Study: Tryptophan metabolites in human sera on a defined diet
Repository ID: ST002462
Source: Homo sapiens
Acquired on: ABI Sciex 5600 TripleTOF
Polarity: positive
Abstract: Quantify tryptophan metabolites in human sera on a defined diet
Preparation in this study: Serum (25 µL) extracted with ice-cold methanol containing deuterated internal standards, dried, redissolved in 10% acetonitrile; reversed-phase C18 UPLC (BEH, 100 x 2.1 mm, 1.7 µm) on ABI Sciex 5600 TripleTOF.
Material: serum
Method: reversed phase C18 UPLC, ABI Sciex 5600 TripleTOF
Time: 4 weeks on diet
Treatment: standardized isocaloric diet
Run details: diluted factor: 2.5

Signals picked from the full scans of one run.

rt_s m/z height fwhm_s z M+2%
88 193.140 1.3e2 16 - -
88 199.132 1.2e2 16 - -
88 271.293 1.2e2 28 - -
88 279.193 1.1e2 16 - -
88 369.357 9.3e1 14 - -
88 142.099 8.1e1 14 - -
88 83.055 8.1e1 23 - -
88 107.094 7.5e1 25 - -
88 125.107 5.4e1 18 - -
88 83.090 3.7e1 16 - -
90 123.065 1.2e2 14 - -
90 114.065 9.4e1 21 - -
90 172.149 8.4e1 14 - -
90 167.122 7.8e1 34 - -
90 202.125 5.7e1 16 - -
90 163.090 4.7e1 21 - -
90 158.169 3.1e1 14 - -
92 225.281 5.1e2 30 - -
92 181.071 3.6e2 12 - -
92 353.359 2.9e2 28 - -
92 369.393 2.3e2 14 - -
92 110.069 2.0e2 32 - -
92 195.133 1.6e2 14 - -
92 351.344 1.6e2 32 - -
92 223.087 1.5e2 18 - -
92 179.123 1.5e2 14 - -
92 243.112 1.4e2 25 - -
92 158.097 1.3e2 14 - -
92 159.130 1.3e2 11 - -
92 115.095 1.2e2 12 - -
92 327.115 1.2e2 23 - -
92 150.042 1.1e2 7 - -
92 159.056 1.1e2 14 - -
92 355.111 1.0e2 28 - -
92 85.051 9.0e1 12 - -
92 169.113 8.8e1 28 - -
92 373.138 8.7e1 28 - -
92 153.105 8.3e1 18 - -
92 191.125 8.3e1 9 - -
92 131.129 8.3e1 14 - -
92 165.107 7.7e1 23 - -
92 187.124 7.2e1 18 - -
92 123.053 5.8e1 16 - -
92 97.109 5.5e1 28 - -
92 111.126 5.5e1 25 - -
92 186.974 5.1e1 14 - -
92 105.043 4.6e1 14 - -
92 124.088 4.2e1 9 - -
94 84.050 5.5e2 18 - -
94 152.071 4.5e2 11 - -
94 180.119 9.2e1 14 - -
94 101.031 5.4e1 14 - -
94 88.082 3.5e1 28 - -
97 352.351 4.2e2 18 - -
97 284.130 3.7e2 14 - -
97 145.062 3.1e2 9 - -
97 205.108 2.8e2 21 - -
97 241.278 2.8e2 18 - -
97 215.039 2.6e2 16 - -
97 297.288 2.6e2 21 - -
97 139.015 2.2e2 9 - -
97 129.029 2.1e2 11 - -
97 313.178 2.1e2 23 - -
97 125.072 1.9e2 9 - -
97 153.141 1.9e2 14 - -
97 187.078 1.9e2 21 - -
97 119.044 1.6e2 9 - -
97 156.116 1.5e2 30 - -
97 111.017 1.5e2 9 - -
97 200.094 1.4e2 28 - -
97 144.077 1.4e2 21 - -
97 158.130 1.3e2 14 - -
97 166.100 1.3e2 14 - -
97 188.147 1.3e2 14 - -
97 141.082 1.2e2 16 - -
97 169.210 1.0e2 14 - -
97 230.160 1.0e2 7 - -
97 95.093 1.0e2 21 - -
97 147.128 9.3e1 23 - -
97 123.127 8.5e1 28 - -
97 177.073 7.9e1 46 - -
97 121.040 7.5e1 18 - -
97 109.037 7.1e1 37 - -
97 122.108 7.0e1 16 - -
97 367.345 6.5e1 21 - -
97 188.111 6.4e1 32 - -
97 117.065 6.0e1 18 - -
97 134.081 4.9e1 25 - -
97 145.114 4.1e1 18 - -
99 75.049 6.1e1 32 - -
99 78.783 2.3e1 32 - -
101 465.497 4.4e2 14 - -
101 391.328 3.2e2 25 - -
101 151.124 2.5e2 18 - -
101 118.132 2.1e2 21 - -
101 127.160 1.8e2 14 - -
101 341.131 1.7e2 23 - -
101 219.127 1.6e2 18 - -
101 185.109 1.4e2 18 - -
101 139.124 1.4e2 25 - -
